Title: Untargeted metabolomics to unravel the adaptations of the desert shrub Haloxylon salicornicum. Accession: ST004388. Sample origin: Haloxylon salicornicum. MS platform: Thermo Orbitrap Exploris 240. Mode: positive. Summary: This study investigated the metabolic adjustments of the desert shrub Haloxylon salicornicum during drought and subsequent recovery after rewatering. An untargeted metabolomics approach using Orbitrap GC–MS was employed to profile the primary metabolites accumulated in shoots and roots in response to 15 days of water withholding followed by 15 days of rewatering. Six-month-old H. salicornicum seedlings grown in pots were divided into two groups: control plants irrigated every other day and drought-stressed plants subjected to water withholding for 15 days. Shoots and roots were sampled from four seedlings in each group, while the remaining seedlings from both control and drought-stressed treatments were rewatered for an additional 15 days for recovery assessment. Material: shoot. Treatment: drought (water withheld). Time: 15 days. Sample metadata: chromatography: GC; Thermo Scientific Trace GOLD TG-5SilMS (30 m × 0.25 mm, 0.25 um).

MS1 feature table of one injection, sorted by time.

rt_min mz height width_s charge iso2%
15.53 149.060 1.6e7 2 - -
15.53 73.093 9.4e6 0 - -
15.54 83.049 2.1e7 1 1 -
15.54 59.031 6.0e7 2 - -
15.54 75.026 7.0e7 1 - -
15.54 73.042 9.7e6 1 - -
15.55 45.016 6.8e7 0 - -
15.55 191.092 4.0e7 3 - -
15.56 59.032 2.9e7 1 - -
15.57 59.031 5.8e7 1 - -
15.57 75.026 6.7e7 1 - -
15.58 75.026 7.3e7 0 - -
15.58 75.044 6.0e7 1 - -
15.58 73.042 1.4e7 1 - -
15.58 277.147 1.6e7 6 - -
15.59 75.026 5.8e7 0 - -
15.60 83.049 3.1e7 2 - -
15.60 231.111 1.0e7 6 - -
15.60 73.094 1.0e7 1 - -
15.61 83.049 3.1e7 0 - -
15.61 130.067 1.3e7 6 - -
15.62 73.042 1.5e7 3 - -
15.62 102.037 9.9e6 5 - -
15.63 149.061 2.5e7 6 - -
15.63 46.015 1.2e7 4 - -
15.63 230.109 1.0e7 5 - -
15.63 159.065 1.0e7 4 - -
15.64 168.055 1.1e7 5 - -
15.64 343.145 1.8e7 4 1 -
15.64 131.070 1.5e7 4 - -
15.64 130.077 2.1e7 4 - -
15.64 133.050 1.8e7 6 - -
15.64 77.042 1.1e7 4 - -
15.65 158.072 1.9e7 5 - -
15.65 244.119 9.8e6 5 - -
15.65 100.058 1.3e7 6 - -
15.65 169.035 9.6e6 5 - -
15.65 46.995 3.5e7 4 - -
15.65 133.014 2.7e7 6 - -
15.65 133.068 1.3e7 6 - -
